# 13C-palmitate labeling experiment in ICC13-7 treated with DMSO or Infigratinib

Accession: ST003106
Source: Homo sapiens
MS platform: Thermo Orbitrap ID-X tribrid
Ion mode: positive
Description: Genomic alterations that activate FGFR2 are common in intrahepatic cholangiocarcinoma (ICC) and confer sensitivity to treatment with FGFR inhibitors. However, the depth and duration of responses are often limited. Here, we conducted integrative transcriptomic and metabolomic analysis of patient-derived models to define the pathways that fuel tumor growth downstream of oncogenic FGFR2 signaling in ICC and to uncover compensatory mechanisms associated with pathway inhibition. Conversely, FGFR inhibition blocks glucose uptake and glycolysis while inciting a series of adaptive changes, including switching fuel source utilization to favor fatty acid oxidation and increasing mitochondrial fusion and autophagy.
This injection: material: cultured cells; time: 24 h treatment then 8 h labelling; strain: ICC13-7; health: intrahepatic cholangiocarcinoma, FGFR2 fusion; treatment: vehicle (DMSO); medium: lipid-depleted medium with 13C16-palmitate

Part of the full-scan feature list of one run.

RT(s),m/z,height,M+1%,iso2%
624,415.185,2.2e4,38,-
624,425.163,2.0e4,-,-
624,403.185,1.9e4,-,-
624,439.201,1.1e4,-,-
624,412.178,8.3e3,-,-
624,439.179,6.2e3,-,-
624,403.136,4.2e3,-,-
624,413.190,3.8e3,-,-
629,412.115,4.5e4,26,25
629,407.153,2.7e4,39,104
629,403.230,1.7e4,-,-
629,406.064,1.1e4,-,-
629,422.161,9.8e3,-,-
629,421.169,7.5e3,-,-
629,417.234,6.9e3,-,-
629,414.142,6.8e3,-,-
629,405.236,6.8e3,-,-
629,439.219,5.8e3,-,-
629,402.187,3.3e3,-,-
633,434.150,5.5e4,-,-
633,413.139,1.4e4,-,-
633,429.195,1.1e4,-,-
633,403.687,4.5e3,-,-
633,408.196,4.1e3,-,-
638,433.201,1.1e6,-,-
638,421.201,7.6e5,-,-
638,434.198,4.6e4,-,-
638,415.081,2.9e4,-,-
638,417.088,2.7e4,-,-
638,431.107,2.6e4,-,-
638,422.198,2.5e4,-,-
638,406.182,1.6e4,-,-
638,425.090,1.2e4,-,-
638,419.095,6.9e3,-,-
638,427.097,5.9e3,-,-
638,428.249,3.9e3,-,-
638,414.271,3.4e3,-,-
638,407.204,3.2e3,-,-
638,423.275,2.3e3,-,-
638,349.169,1.4e3,10,-
638,235.061,1.2e3,-,-
638,277.137,1.1e3,-,-
642,407.131,8.8e4,-,-
642,435.208,5.5e4,21,7
642,428.110,3.0e4,-,-
642,430.117,9.3e3,-,-
642,361.169,4.7e3,9,-
642,373.169,3.1e3,11,-
642,289.137,2.5e3,7,-
642,301.137,1.2e3,-,-
647,427.190,8.9e3,-,-
656,400.115,3.0e5,28,6
656,423.110,1.5e5,-,-
656,402.122,1.1e5,36,26
656,414.131,7.7e4,17,22
656,422.097,4.9e4,-,-
656,434.053,4.5e4,-,-
656,408.168,3.6e4,-,-
656,404.180,2.8e4,-,-
656,437.126,2.3e4,-,-
656,429.122,2.2e4,-,-
656,436.048,2.1e4,21,25
656,436.059,1.5e4,-,-
656,416.089,1.4e4,-,-
656,411.111,1.3e4,-,-
656,416.080,1.3e4,-,-
656,429.110,1.1e4,-,-
656,420.180,8.3e3,-,-
656,411.130,8.2e3,-,-
656,438.071,6.2e3,-,-
656,430.105,3.8e3,-,-
656,432.081,3.7e3,-,-
656,415.201,1.9e3,-,-
656,419.131,1.8e3,-,-
661,427.161,1.0e6,13,3
661,409.150,3.1e5,13,3
661,410.099,1.3e5,15,28
661,418.155,7.2e4,-,-
661,435.146,5.9e4,-,-
661,428.160,3.7e4,-,-
661,432.170,2.7e4,-,-
661,417.158,1.6e4,35,104
661,423.205,1.5e4,-,-
661,414.113,9.3e3,-,-
661,407.173,8.9e3,-,-
661,416.374,8.3e3,-,-
661,432.144,7.4e3,-,-
661,431.174,6.7e3,-,-
661,438.156,6.6e3,-,-
661,426.073,6.5e3,-,-
661,405.101,5.7e3,-,-
661,420.190,5.1e3,-,-
661,431.250,4.1e3,-,-
661,431.384,4.1e3,-,-
661,402.246,3.2e3,-,-
661,404.201,3.1e3,-,-
661,409.687,3.1e3,-,-
661,434.247,2.9e3,-,-
661,437.223,2.4e3,-,-
661,431.214,1.7e3,-,-
665,436.175,9.5e5,16,4
665,404.195,7.2e4,18,6
665,405.134,5.6e4,35,8
665,413.184,2.3e4,-,-
665,423.209,2.2e4,-,-
665,409.156,1.2e4,-,-
665,416.206,9.4e3,-,-
665,427.136,9.0e3,34,-
665,412.168,7.4e3,42,61
665,413.140,7.2e3,-,-
665,421.147,6.6e3,-,-
665,425.196,4.6e3,-,-
665,412.559,2.9e3,-,-
665,402.179,2.1e3,-,-
665,439.382,1.4e3,-,-
670,406.128,4.8e5,22,26
670,417.209,8.3e4,-,-
670,431.155,5.0e4,-,-
670,439.101,3.8e4,-,-
670,413.164,3.2e4,14,-
670,410.141,2.4e4,35,-
670,430.191,2.2e4,34,-
670,419.216,1.6e4,-,-
670,415.216,1.3e4,-,-
670,427.185,1.1e4,-,-
670,422.160,6.5e3,-,-
670,425.206,5.7e3,-,-
670,408.141,5.2e3,-,-
670,405.144,3.8e3,-,-
670,407.125,3.5e3,-,-
670,255.101,2.7e3,-,-
670,433.138,2.6e3,-,-
670,405.188,2.1e3,-,-
670,395.154,1.1e3,-,-
670,377.143,1.0e3,-,-
675,434.180,1.3e5,18,5
675,424.138,4.6e4,42,25
675,417.196,4.1e3,-,-
675,408.177,4.0e3,-,-
675,415.180,2.8e3,-,-
675,433.284,2.8e3,-,-
675,414.216,2.7e3,-,-
675,404.149,2.4e3,-,-
680,410.130,7.3e3,-,-
680,427.180,6.1e3,-,-
680,429.195,5.2e3,-,-
680,410.167,4.8e3,-,-
680,406.120,3.3e3,-,-
680,414.142,2.5e3,-,-
680,438.342,1.2e3,-,-
685,419.225,6.2e3,-,-
685,401.177,5.9e3,-,-
685,414.187,4.9e3,-,-
685,420.046,3.4e3,-,-
685,422.042,2.1e3,-,-
685,405.090,1.9e3,-,-
685,343.006,7.9e2,-,-
690,403.230,2.1e4,-,-
690,422.123,4.0e3,-,-
690,432.209,1.3e3,-,-
690,424.158,1.3e3,-,-
695,427.161,1.9e5,-,-
695,401.214,4.9e4,23,21
695,404.112,6.3e3,-,-
695,428.285,2.2e3,-,-
695,285.047,7.8e2,-,-
700,410.177,6.5e3,-,-
700,423.166,3.4e3,-,-
705,408.144,6.8e5,-,-
705,410.150,1.8e5,31,17
705,430.125,2.4e4,-,-
705,430.230,9.4e3,-,-
705,414.211,3.7e3,-,-
709,258.110,3.4e4,7,-
709,406.137,3.1e4,-,-
714,401.159,5.3e4,15,-
714,338.050,9.5e3,-,-
714,340.047,7.9e3,-,-
714,336.053,5.4e3,-,-
714,342.044,3.5e3,-,-
714,285.047,1.5e3,-,-
714,287.044,1.1e3,-,-
714,394.947,1.0e3,-,-
714,344.041,1.0e3,-,-
714,396.944,9.0e2,-,-
714,283.050,8.1e2,-,-
719,410.159,4.8e4,-,-
719,411.162,3.1e4,43,-
719,437.188,1.1e4,-,-
719,414.065,9.2e3,-,-
719,280.092,1.4e3,-,-
728,438.128,1.1e4,-,-
733,405.209,9.4e4,16,11
733,418.155,3.7e4,-,-
733,404.168,2.9e4,12,-
733,405.107,2.2e4,-,-
733,439.065,2.1e4,-,-
733,432.226,1.6e4,-,-
733,432.170,1.3e4,-,-
733,413.139,1.2e4,44,-
733,427.089,1.2e4,-,-
733,422.050,1.2e4,-,-
733,416.374,1.1e4,-,-
733,369.158,1.0e4,14,2
733,423.110,8.0e3,-,-
733,418.663,6.4e3,-,-
733,351.147,6.1e3,-,-
733,431.384,5.5e3,-,-
733,419.144,4.8e3,-,-
733,414.177,4.1e3,-,-
733,387.124,3.8e3,11,32
733,424.158,3.7e3,-,-
733,387.168,3.4e3,-,-
733,426.069,3.2e3,-,-
733,365.163,2.6e3,3,-
733,406.223,2.2e3,-,-
733,369.113,1.9e3,-,-
733,395.173,9.6e2,-,-
733,383.129,6.9e2,-,-
737,427.161,1.8e6,13,3
737,409.150,4.5e5,12,3
737,422.205,1.9e5,15,4
737,405.134,9.1e4,10,27
737,434.150,6.9e4,12,74
737,428.160,5.2e4,-,-
737,413.184,4.5e4,24,8
737,436.221,4.0e4,14,-
737,410.150,2.5e4,-,-
737,412.168,2.2e4,-,-
737,425.184,2.0e4,-,-
737,430.247,1.5e4,-,-
737,404.112,1.5e4,-,-
737,407.173,9.7e3,-,-
737,424.662,6.5e3,-,-
737,429.122,5.7e3,-,-
737,423.166,5.5e3,-,-
737,417.134,5.2e3,-,-
737,415.199,5.0e3,-,-
737,439.071,4.7e3,-,-
737,405.570,4.3e3,-,-
737,410.099,3.6e3,-,-
737,419.133,3.6e3,-,-
737,404.096,2.9e3,-,-
737,401.120,2.7e3,-,-
737,383.173,1.5e3,-,-
742,434.144,4.1e5,-,-
742,435.146,4.0e5,13,3
742,404.195,2.7e5,13,4
742,421.136,1.6e5,-,-
742,403.195,3.1e4,29,32
742,427.166,2.9e4,-,-
742,425.139,2.8e4,-,-
742,419.150,2.3e4,21,41
742,436.139,1.7e4,-,-
742,418.210,1.7e4,18,-
742,401.184,1.6e4,-,-
742,402.210,1.4e4,33,-
742,423.205,1.3e4,20,-
742,422.161,8.9e3,-,-
742,432.220,7.1e3,-,-
742,418.160,6.8e3,-,-
742,418.127,6.2e3,-,-
742,411.111,6.2e3,-,-
742,431.150,5.7e3,-,-
742,432.153,5.3e3,-,-
742,401.140,5.1e3,-,-
742,437.110,4.9e3,-,-
742,420.226,4.9e3,-,-
742,416.178,4.5e3,-,-
742,431.236,4.1e3,-,-
742,405.141,3.0e3,-,-
742,402.179,2.8e3,-,-
742,293.146,2.4e3,-,-
742,416.225,1.9e3,-,-
746,412.113,2.6e5,-,-
746,413.164,2.1e5,16,4
746,430.191,1.6e5,18,-
746,422.136,1.2e5,11,-
746,401.150,8.5e4,-,-
746,420.128,7.2e4,-,-
746,405.101,4.6e4,16,-
746,427.180,3.6e4,-,-
746,429.195,2.3e4,18,29
746,401.158,2.2e4,-,-
746,404.105,1.6e4,-,-
746,423.172,1.3e4,-,-
746,407.121,1.0e4,31,-
746,420.190,9.5e3,-,-
746,428.175,8.1e3,-,-
746,426.096,8.0e3,-,-
746,400.244,6.5e3,-,-
746,426.246,5.5e3,-,-
746,406.100,4.6e3,-,-
746,402.233,4.3e3,-,-
746,439.211,3.0e3,-,-
746,408.253,3.0e3,-,-
746,376.147,7.5e2,-,-
751,420.099,8.2e4,13,-
751,428.037,8.1e4,-,-
751,415.091,4.1e4,15,-
751,406.129,1.8e4,-,-
751,419.188,1.6e4,-,-
751,415.130,1.4e4,26,-
751,413.149,1.1e4,-,-
751,395.154,8.7e3,15,2
751,435.114,8.2e3,-,-
751,421.194,7.1e3,-,-
751,400.098,7.0e3,-,-
751,426.184,5.8e3,-,-
751,377.143,5.7e3,15,4
751,401.101,4.5e3,-,-
751,416.214,4.3e3,-,-
751,401.052,2.9e3,-,-
751,411.182,2.2e3,-,-
751,391.159,1.2e3,-,-
751,394.158,1.0e3,42,36
756,435.121,6.4e4,-,-
756,436.085,5.0e3,-,-
760,418.074,1.4e4,-,-
760,435.127,1.0e4,40,33
760,417.077,4.7e3,-,-
760,413.095,4.2e3,-,-
765,404.036,2.1e4,15,36
765,401.113,1.1e4,-,-
765,402.098,8.4e3,-,-
765,428.095,6.7e3,-,-
765,407.095,6.1e3,-,-
765,422.091,5.5e3,-,-
765,415.124,5.3e3,-,-
765,419.096,4.8e3,-,-
765,418.109,4.2e3,-,-
765,422.115,3.2e3,-,-
765,409.123,2.2e3,-,-
765,427.099,1.8e3,-,-
765,399.105,9.6e2,-,-
769,431.119,6.0e6,11,2
769,439.105,9.3e5,-,-
769,438.108,1.6e5,-,-
769,412.113,1.3e5,18,36
769,415.109,1.2e5,22,5
769,419.036,4.8e4,18,36
769,417.116,4.2e4,28,22
769,401.063,4.2e4,19,26
769,420.099,3.9e4,-,-
769,432.116,3.0e4,-,-
769,437.091,2.6e4,27,29
769,436.120,2.0e4,17,-
769,416.119,1.9e4,41,63
769,407.106,1.7e4,22,-
769,417.098,1.6e4,-,-
769,419.104,1.6e4,45,-
769,400.109,1.4e4,-,-
769,436.095,1.4e4,-,-
769,427.151,1.1e4,-,-
769,216.063,1.1e4,6,-
769,423.038,9.8e3,-,-
769,407.080,8.8e3,-,-
769,418.052,8.4e3,-,-
769,419.080,8.3e3,-,-
769,404.073,5.4e3,-,-
769,433.203,5.3e3,-,-
769,402.115,5.2e3,-,-
769,410.124,5.2e3,-,-
769,409.087,5.1e3,44,54
769,422.098,5.0e3,-,-
769,422.041,4.5e3,-,-
769,430.109,3.9e3,-,-
769,425.083,3.8e3,-,-
769,428.137,3.3e3,-,-
769,416.102,3.0e3,-,-
769,411.130,2.7e3,-,-
769,426.018,2.6e3,-,-
769,408.032,2.2e3,-,-
769,397.098,1.9e3,28,-
769,396.102,9.7e2,30,56
774,433.065,3.5e4,-,-
774,406.000,2.6e4,19,-
774,432.069,1.9e4,-,-
774,405.004,1.2e4,-,-
774,427.052,1.1e4,18,28
774,405.198,1.1e4,-,-
774,424.011,5.1e3,-,-
774,419.996,4.1e3,-,-
774,418.084,3.7e3,-,-
774,426.085,2.6e3,-,-
774,400.090,2.2e3,-,-
774,416.019,1.5e3,-,-
774,402.105,1.3e3,-,-
774,418.046,1.3e3,-,-
779,403.182,8.7e3,-,-
779,415.040,7.4e3,-,-
779,416.037,6.6e3,-,-
779,412.022,4.4e3,-,-
779,423.054,3.2e3,-,-
779,405.056,3.2e3,-,-
779,404.008,1.6e3,-,-
783,418.155,6.9e3,-,-
783,426.154,6.1e3,-,-
783,409.985,3.1e3,-,-
783,415.101,2.5e3,-,-
